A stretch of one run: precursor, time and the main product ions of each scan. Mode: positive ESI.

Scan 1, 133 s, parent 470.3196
minor [<15%] at m/z 161.0173	267.2758	329.3121	347.3113	409.2560	409.2747	410.2560.
major [>50%] at m/z 427.2785	470.3220.

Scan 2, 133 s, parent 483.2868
minor [<15%] at m/z 104.1085	136.9334	161.9709	184.0742	209.0438	240.2312	286.2859	292.2947	303.1753	310.3165	341.3046	363.2293	410.2032	423.2417	423.3143	428.2259	441.2268	442.2858	464.3112	464.3283	465.3049.
moderate [15-50%] at m/z 441.2032	459.2173.
major [>50%] at m/z 342.3058	483.2888.

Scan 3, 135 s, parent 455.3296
minor [<15%] at m/z 59.0649	59.0709	100.1106	115.0331	151.1256	187.0242	199.0435	283.1205	296.1981	313.1641	340.2852	354.2224	354.2339	354.2455	377.2172	395.2223	395.2429	397.3783	397.4101	411.1827	414.2537	414.2719	417.3763	420.2474	437.1988	438.3438.
moderate [15-50%] at m/z 295.1958.
major [>50%] at m/z 455.3311.

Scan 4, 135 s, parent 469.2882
minor [<15%] at m/z 88.1161	89.0619	133.0864	194.9094	295.2236	409.2973	411.3644.
moderate [15-50%] at m/z 59.0652	295.1994	368.2267	409.2145	409.3732	426.2886	451.3118	452.3677.
major [>50%] at m/z 283.1778	284.1760	310.1751	343.2271	411.3914.

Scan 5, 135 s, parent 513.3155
minor [<15%] at m/z 89.0577	104.1139	133.0874	177.1144	256.9579	295.1848	327.2040	328.2040	393.1384	441.1941	451.7722	453.2878	454.1001	459.2139	471.1987	491.7957.
moderate [15-50%] at m/z 513.3146.
major [>50%] at m/z 453.1814.

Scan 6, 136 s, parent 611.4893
minor [<15%] at m/z 184.0703	313.2061	355.2170	524.3710	611.4901.
major [>50%] at m/z 295.1948	551.4307.

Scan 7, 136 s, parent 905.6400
minor [<15%] at m/z 649.4036	905.6326.
major [>50%] at m/z 845.6159.

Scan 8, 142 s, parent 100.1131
minor [<15%] at m/z 53.0438.
major [>50%] at m/z 55.0577	83.0876	100.1134.

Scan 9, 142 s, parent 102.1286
minor [<15%] at m/z 58.0671.
moderate [15-50%] at m/z 60.0481	60.0842.
major [>50%] at m/z 102.1292.

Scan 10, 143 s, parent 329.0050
minor [<15%] at m/z 59.0636	80.9716	88.1121	137.0566	183.0537	270.1419	294.2068	312.1822	312.2583.
moderate [15-50%] at m/z 174.9977	176.9887	251.0018	311.3013.
major [>50%] at m/z 98.9840	252.9992	329.0006.

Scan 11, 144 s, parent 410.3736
minor [<15%] at m/z 59.0631	84.0807	88.1152	102.1327	132.1411	149.0212	155.1220	169.0229	172.1364	308.2037	309.2142	322.3041	352.2095	393.1812	393.2862	393.3842.
major [>50%] at m/z 410.3738.

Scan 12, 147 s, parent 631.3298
minor [<15%] at m/z 104.1077	341.2993.
moderate [15-50%] at m/z 487.2804.
major [>50%] at m/z 546.3511	631.3260.

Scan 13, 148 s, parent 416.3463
minor [<15%] at m/z 100.1122	283.2491	295.1870	296.2039	355.2989	356.2339	399.2307	399.2702	399.3125.
moderate [15-50%] at m/z 59.0640	297.2820	299.1693	399.3465.
major [>50%] at m/z 88.1143	416.3428.

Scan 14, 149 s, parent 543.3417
minor [<15%] at m/z 86.0988	104.1057	162.9439	260.9338	395.1800	439.1613	439.2133	440.1662	441.1647	459.2196	483.1055	483.1567	483.1862	483.2219	483.2513	506.2859	506.3531	506.3625	508.3391	513.8018.
major [>50%] at m/z 543.3468.

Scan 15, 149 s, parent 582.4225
minor [<15%] at m/z 104.1077	184.0731	506.3610	520.2715.
moderate [15-50%] at m/z 582.4266.
major [>50%] at m/z 524.3706.

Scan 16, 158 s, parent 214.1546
minor [<15%] at m/z 84.0840	85.0411	154.9799	163.0993	172.1031	197.0754	197.1516	197.1859.
moderate [15-50%] at m/z 113.0355	127.0877	155.0805.
major [>50%] at m/z 197.1275	214.1527.

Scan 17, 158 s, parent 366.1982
minor [<15%] at m/z 84.0827	139.0154	151.1411	181.0553	223.1053	238.1619	282.1822	313.2897.
moderate [15-50%] at m/z 88.1125	201.0460	349.3054	366.1997.
major [>50%] at m/z 279.0926.

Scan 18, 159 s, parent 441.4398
minor [<15%] at m/z 315.1549	321.1987	321.2230	381.2400	383.3055.
major [>50%] at m/z 88.1135	441.4412.

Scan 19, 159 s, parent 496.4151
minor [<15%] at m/z 59.0612	88.1106	89.0611	100.1086	104.1043	133.0842	478.3244	478.3479	479.3853.
moderate [15-50%] at m/z 184.0707	283.1748	393.2959	479.4104.
major [>50%] at m/z 452.3630	496.4171.

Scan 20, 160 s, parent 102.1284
minor [<15%] at m/z 57.0728	58.0669	58.0735	74.0954.
moderate [15-50%] at m/z 60.0474	60.0840.
major [>50%] at m/z 102.1294.

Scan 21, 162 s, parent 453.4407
minor [<15%] at m/z 55.0571	59.0620	83.0846	83.0933	85.0318	88.1153	89.0578	102.1309	133.0862	210.1871	236.1099	239.1308	239.1451	240.1527	291.1851	301.2953	319.2949	333.1363	337.3110	366.2238	393.2931	418.3343	436.3642	436.3957.
moderate [15-50%] at m/z 100.1121	336.3267	354.3330.
major [>50%] at m/z 453.4431.

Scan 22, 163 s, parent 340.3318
minor [<15%] at m/z 84.0824	88.1129	100.1147	102.0889	131.0685	171.0752	175.9536	196.1053	197.1285	207.1268	211.0926	213.1212	220.1487	239.1535	253.1688	280.0514	282.2849	299.1630	305.2231	305.2626	322.1579	322.2818	323.2073	323.2808	323.3101.
moderate [15-50%] at m/z 102.1308.
major [>50%] at m/z 59.0635	340.3298.

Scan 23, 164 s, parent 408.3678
minor [<15%] at m/z 57.0733	71.0886	88.1131	89.0614	113.1311	127.0850	133.0856	167.0325	177.1165	261.1534	279.1591	307.1953	348.2375	350.1655	373.3060.
moderate [15-50%] at m/z 195.1226	408.3702.
major [>50%] at m/z 149.0235	391.2846	391.3400.

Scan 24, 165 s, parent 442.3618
minor [<15%] at m/z 59.0694	69.0692	89.1156	143.1085	151.1455	309.2705	327.2914	382.2119	384.3091	386.2456	397.3419	407.3532	407.3823	424.2921	425.1944	425.2534	425.2855	425.4062.
moderate [15-50%] at m/z 59.0627	85.0276	100.1108	102.1292	381.9911	382.2574	383.3133	407.2613	425.3031.
major [>50%] at m/z 88.1136.

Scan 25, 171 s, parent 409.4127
minor [<15%] at m/z 58.0723	59.0630	71.0894	84.0826	88.1114	94.0317	167.0315	168.0383	221.1697	222.1777	236.1783	250.1661	262.1525	266.1703	270.2778	322.1499	322.2322	349.2099	363.2937	392.3459	407.2958.
moderate [15-50%] at m/z 149.0213	150.0242	251.1850	392.2875.
major [>50%] at m/z 409.4156.

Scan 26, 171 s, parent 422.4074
minor [<15%] at m/z 59.0597	59.0673	70.0670	84.0819	88.1078	88.1169	98.0971	100.1142	149.0195	151.0943	167.0999	168.0766	169.0202	255.2344	256.9974	258.0052	327.0265	334.3164	337.2047	365.3519	379.3897	387.3210	405.1318	405.3478	405.3653.
moderate [15-50%] at m/z 336.3287	379.3654.
major [>50%] at m/z 422.4079.

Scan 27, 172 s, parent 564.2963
minor [<15%] at m/z 161.9643	461.2364.
moderate [15-50%] at m/z 564.2980.
major [>50%] at m/z 443.2223	504.2712.

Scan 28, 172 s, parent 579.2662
minor [<15%] at m/z 176.9382	194.9496	207.9306	250.9773	433.2524	494.3236	510.2885	517.5865	518.1761	536.2276.
moderate [15-50%] at m/z 458.1962	476.2057.
major [>50%] at m/z 519.2458	579.2739.

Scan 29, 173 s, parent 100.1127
minor [<15%] at m/z 53.0425	58.0669.
major [>50%] at m/z 55.0575	83.0877	100.1140.

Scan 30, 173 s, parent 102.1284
minor [<15%] at m/z 58.0669.
moderate [15-50%] at m/z 60.0833.
major [>50%] at m/z 60.0471	102.1280.

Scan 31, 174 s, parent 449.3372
minor [<15%] at m/z 102.1293	295.3108	347.1965	350.3304	350.3489	366.2225	386.3481	414.3484	432.3686.
moderate [15-50%] at m/z 59.0637.
major [>50%] at m/z 449.3380.

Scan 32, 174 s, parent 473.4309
minor [<15%] at m/z 88.0762	161.0174	412.2820	413.2671	430.2965.
major [>50%] at m/z 88.1133	473.4247.

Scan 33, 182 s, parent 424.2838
minor [<15%] at m/z 88.1145	89.0602	133.0871	266.1511	308.2867	322.1952	325.2831	364.2510	383.2427	383.2914	406.2302	407.4017	422.2655.
moderate [15-50%] at m/z 237.1497	239.1458	407.3365.
major [>50%] at m/z 323.2264	424.2803.

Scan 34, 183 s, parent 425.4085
minor [<15%] at m/z 59.0648	83.0857	89.0632	133.0870	238.1520	240.1497	266.1493	267.1530	307.2468	338.2225	342.2397	365.1924	365.2612	365.3265	380.3510	380.4047	384.2407	384.2863	407.3732	423.2643.
moderate [15-50%] at m/z 237.1499	239.1474	323.2234	367.2922	408.3404.
major [>50%] at m/z 100.1133	324.2299	326.3044.

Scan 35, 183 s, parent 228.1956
minor [<15%] at m/z 55.0588	67.0570	69.0719	79.0551	83.0862	93.0692	97.1010	105.0379	109.1011	111.0796	119.0863	127.0883	133.1033	135.1168	137.0926	147.1172	149.0589	151.1139	151.1505	186.9900	210.1888	211.0987.
moderate [15-50%] at m/z 81.0730	95.0864	175.1475	193.1584	211.1696.
major [>50%] at m/z 228.1977.

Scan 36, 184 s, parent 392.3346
minor [<15%] at m/z 71.0855	113.1327	121.0293	148.1286	167.0331	168.0392	190.1784	204.1903	205.2056	206.2073	233.1944	250.1973	261.1580	271.9376	279.1627	280.1603	332.3075	392.3378.
moderate [15-50%] at m/z 150.0264	234.2043	351.3091.
major [>50%] at m/z 149.0226.

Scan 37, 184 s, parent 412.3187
minor [<15%] at m/z 71.0870	83.0864	88.1133	89.0614	107.0716	213.2230	296.2367	323.2311	324.2291	325.1956	351.3128	395.2718	395.2865	395.3234	395.3653.
moderate [15-50%] at m/z 100.1123.
major [>50%] at m/z 275.2573	352.3136	412.3137.

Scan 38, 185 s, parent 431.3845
minor [<15%] at m/z 81.0711	88.1137	97.1043	102.1318	121.1025	131.0864	149.1255	163.1378	163.1576	173.1285	173.1392	175.1479	180.1757	181.1572	191.1378	193.1673	209.1558	211.1742	226.1892	227.1896	228.1846	228.1989	244.2545	312.2954	371.2430	390.2540.
moderate [15-50%] at m/z 244.1921.
major [>50%] at m/z 431.3837.

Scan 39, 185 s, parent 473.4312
minor [<15%] at m/z 88.0770	310.2079	386.2396	420.2384.
moderate [15-50%] at m/z 413.2674.
major [>50%] at m/z 88.1128	473.4265.

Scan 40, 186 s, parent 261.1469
minor [<15%] at m/z 54.9930	59.0594	145.0651	156.1004	158.0256	158.9978	159.0759	159.9968	178.0546	201.0579	201.0870	202.1090	219.0593	219.0818	220.0597	220.0868	226.1784	226.1902	242.9267.
moderate [15-50%] at m/z 99.9790	140.0030	141.0033	141.0374	159.0328	160.0374	177.0691	201.0259.
major [>50%] at m/z 98.9765.

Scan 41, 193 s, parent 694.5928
minor [<15%] at m/z 367.2805	579.5306	634.4852	634.5461.
moderate [15-50%] at m/z 694.5945.
major [>50%] at m/z 350.3026.

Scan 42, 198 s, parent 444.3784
minor [<15%] at m/z 310.1984	311.2971	315.1757	323.2264	324.2259	427.3063.
moderate [15-50%] at m/z 59.0633.
major [>50%] at m/z 444.3793.

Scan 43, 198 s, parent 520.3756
minor [<15%] at m/z 100.1130	231.1470	266.1797	377.2281	418.2636.
moderate [15-50%] at m/z 520.3818.
major [>50%] at m/z 433.2843.

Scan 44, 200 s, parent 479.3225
minor [<15%] at m/z 59.0626.
moderate [15-50%] at m/z 89.1160	479.3261.
major [>50%] at m/z 88.1132.

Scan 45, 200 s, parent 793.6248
minor [<15%] at m/z 220.1677	279.1616	362.3008	608.5620	776.6073.
moderate [15-50%] at m/z 221.1819	250.1837	266.1748	391.2837	403.1964	733.4933.
major [>50%] at m/z 408.3085	793.6246.

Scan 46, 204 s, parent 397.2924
minor [<15%] at m/z 59.0620	59.0684	88.1137	102.1281	139.0932	173.0728	191.1522	207.0962	214.2517	227.1019	256.9736	267.1082	309.1872	336.9921	337.1645	337.2072.
moderate [15-50%] at m/z 155.0324	173.0408	285.1622.
major [>50%] at m/z 397.2902.

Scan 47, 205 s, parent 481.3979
minor [<15%] at m/z 89.1158	89.1239	150.0249	169.0231	256.9928	281.1995	282.0539	309.3300	339.2955	340.2933	340.3128	373.9810	413.2442	413.2672	421.2562	421.2799	421.3040	437.2662	437.2862	452.2892	463.4052	479.8175.
moderate [15-50%] at m/z 423.3269	423.4431	452.3052.
major [>50%] at m/z 88.1131	481.3910.

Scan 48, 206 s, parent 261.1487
minor [<15%] at m/z 54.9893	100.0422	116.9987	141.0199	141.0292	141.0406	141.0459	160.0033	160.0477	201.0629	244.1296.
moderate [15-50%] at m/z 99.9794	141.0046	158.9977	159.0290	160.0328	201.0443	219.1277.
major [>50%] at m/z 98.9760	140.0008.

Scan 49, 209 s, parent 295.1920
minor [<15%] at m/z 55.0182	84.0786	277.2236.
moderate [15-50%] at m/z 58.0719	84.0876	85.0296	101.0212	119.0886	144.1020	158.0610	161.0938	162.1057	166.0632	167.1226	175.1174	253.1644.
major [>50%] at m/z 166.0987	201.0514	204.1109	234.9239.

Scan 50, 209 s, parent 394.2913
minor [<15%] at m/z 57.0718	71.0852	88.1141	100.1132	109.1031	114.1377	121.0325	127.0844	169.0401	170.0409	229.9302	265.1602	271.9648	273.9142	281.1619	282.1730	311.2030	333.9763	376.3387.
moderate [15-50%] at m/z 152.0304	195.1228	334.0075	359.3260	377.2635.
major [>50%] at m/z 149.0224	150.0262	151.0283	377.3364.

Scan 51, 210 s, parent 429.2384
minor [<15%] at m/z 59.0640	88.1128	89.1137	102.1300	103.1295	143.0880	272.1499	306.8998	308.9500	340.9717	368.8983	369.2982	370.3174	383.3307	383.3459	410.9405	412.3766.
major [>50%] at m/z 429.2395.

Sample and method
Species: Mus musculus
Study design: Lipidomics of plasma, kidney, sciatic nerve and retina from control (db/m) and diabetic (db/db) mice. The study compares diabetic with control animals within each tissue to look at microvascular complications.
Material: sciatic nerve
Health: diabetic
Enos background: +/+
Genotype: db/db
Study: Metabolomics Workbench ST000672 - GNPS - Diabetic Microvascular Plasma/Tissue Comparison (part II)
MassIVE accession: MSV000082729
